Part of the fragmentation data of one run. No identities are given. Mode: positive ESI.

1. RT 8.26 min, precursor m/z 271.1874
271.188:100.0;155.070:1.5;248.124:1.3;237.186:0.8;211.096:0.7;227.146:0.7;195.120:0.6;228.173:0.6

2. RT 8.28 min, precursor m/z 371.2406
371.241:100.0;329.193:11.6;330.197:2.4

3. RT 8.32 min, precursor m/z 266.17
266.169:100.0;249.149:5.7;221.153:5.7;209.117:4.7;139.076:4.3;231.138:3.9;95.086:3.8;97.065:3.7;107.086:3.7;119.086:3.6;109.101:3.6;207.138:3.6;235.134:3.5;133.101:3.5;121.101:3.4;189.127:3.2;161.132:3.1;151.076:3.0;87.044:2.9;89.060:2.9;105.070:2.8;115.112:2.6;123.080:2.5;81.070:2.5;93.070:2.5;147.117:2.5;175.112:2.4;109.065:2.4

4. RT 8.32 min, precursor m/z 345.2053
226.217:100.0;345.204:37.5;227.220:18.6;327.159:3.0;119.086:2.6;95.085:2.1;93.070:1.9;109.101:1.8;107.086:1.7;123.080:1.6;299.164:1.5;133.101:1.5

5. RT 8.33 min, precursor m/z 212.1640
94.065:100.0;212.164:68.1;166.159:57.0;149.133:49.8;83.086:27.1;81.070:26.5;93.070:25.8;107.086:24.2;172.170:19.8;121.101:18.2;95.086:16.4;195.137:16.3;167.143:16.3;111.080:13.8;109.101:13.0;184.170:12.2;135.117:12.2;97.065:12.0;99.080:11.8;79.054:10.8;88.953:9.2;159.117:8.6;88.076:8.0;167.163:7.9;177.127:7.6;97.101:7.3;150.136:7.0;125.096:6.8

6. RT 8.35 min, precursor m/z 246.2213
246.221:100.0;124.087:18.6;229.122:1.6;187.112:1.1;201.128:0.9;206.191:0.8;115.075:0.8;173.096:0.7;148.087:0.7;161.120:0.6;160.112:0.6;159.117:0.6;107.085:0.6;131.085:0.6;187.148:0.5

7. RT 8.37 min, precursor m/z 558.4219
117.091:100.0;175.133:39.7;233.175:13.3;89.060:13.0;115.075:12.3;139.112:9.3;447.347:8.9;133.086:8.7;99.080:6.4;118.094:6.0;183.137:4.7;176.136:4.6;121.101:4.1;97.065:4.1;101.096:3.8;81.070:3.5;95.085:3.1;171.138:2.9;97.101:2.9;87.044:2.9;448.348:2.8;177.112:2.8;234.178:2.6;93.070:2.4;291.215:2.3;109.065:2.1;251.185:1.2;140.069:1.1

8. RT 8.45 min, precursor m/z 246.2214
246.222:100.0;124.087:17.0;229.122:1.8;115.075:1.5;187.112:1.1;189.091:0.9;148.086:0.9;97.065:0.8;145.101:0.8;159.117:0.8;215.107:0.7;131.085:0.6;201.128:0.6;115.112:0.6;119.085:0.5;173.096:0.5;229.159:0.5;107.085:0.5

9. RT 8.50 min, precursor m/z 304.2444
113.060:100.0;129.018:16.6;286.236:10.7;114.063:8.5;258.243:8.3;185.081:6.6;287.164:3.0;259.171:2.8;287.200:2.8;242.211:2.7;174.113:2.7;198.221:2.6;118.050:2.6;287.237:2.5;156.102:2.5;228.196:2.3;90.055:2.1;259.246:2.0;95.086:1.8;107.086:1.8;227.144:1.7;114.055:1.7;157.013:1.6;119.086:1.6;171.117:1.6;131.086:1.6;109.101:1.6;100.112:1.6

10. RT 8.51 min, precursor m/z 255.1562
255.157:100.0;195.138:1.0

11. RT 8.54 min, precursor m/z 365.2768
365.277:100.0;307.271:56.5;126.053:54.8;262.214:47.2;240.232:32.2;117.091:15.9;308.275:12.3;263.217:9.6;241.236:7.2;175.133:5.2;101.060:4.7;115.075:4.0;151.096:3.8;75.044:3.0;89.060:2.8;97.102:2.7;107.086:2.6;145.065:2.6;125.096:2.4;127.056:2.3;133.086:2.1;109.101:2.0;95.085:2.0;331.191:1.9;349.202:1.9;173.117:1.9;233.175:1.8;99.080:1.6

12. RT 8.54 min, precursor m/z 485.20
485.199:100.0;295.115:43.0;299.109:26.5;381.152:22.7;209.079:16.8;195.063:15.7;213.073:14.1;281.099:8.7;385.148:8.2;296.118:5.6;382.156:5.0;115.075:4.3;300.113:3.1;210.082:2.0;268.206:1.9;107.086:1.8;282.101:1.7;135.080:1.6;121.101:1.6;196.066:1.6;447.344:1.6;161.096:1.6;97.065:1.5;386.148:1.5;81.070:1.4;151.075:1.4;145.101:1.3;93.070:1.3

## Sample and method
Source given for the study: environmental samples
Acquired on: Q Exactive
Preparation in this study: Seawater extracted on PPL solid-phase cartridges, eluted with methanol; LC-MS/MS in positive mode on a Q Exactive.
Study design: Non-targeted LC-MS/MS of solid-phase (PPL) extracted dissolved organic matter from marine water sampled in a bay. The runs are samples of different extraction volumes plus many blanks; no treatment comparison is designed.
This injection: method: positive mode; extract: PPL solid-phase extraction; material: seawater dissolved organic matter
Title: Marine DOM Hawaii K-Bay Survey
Keywords: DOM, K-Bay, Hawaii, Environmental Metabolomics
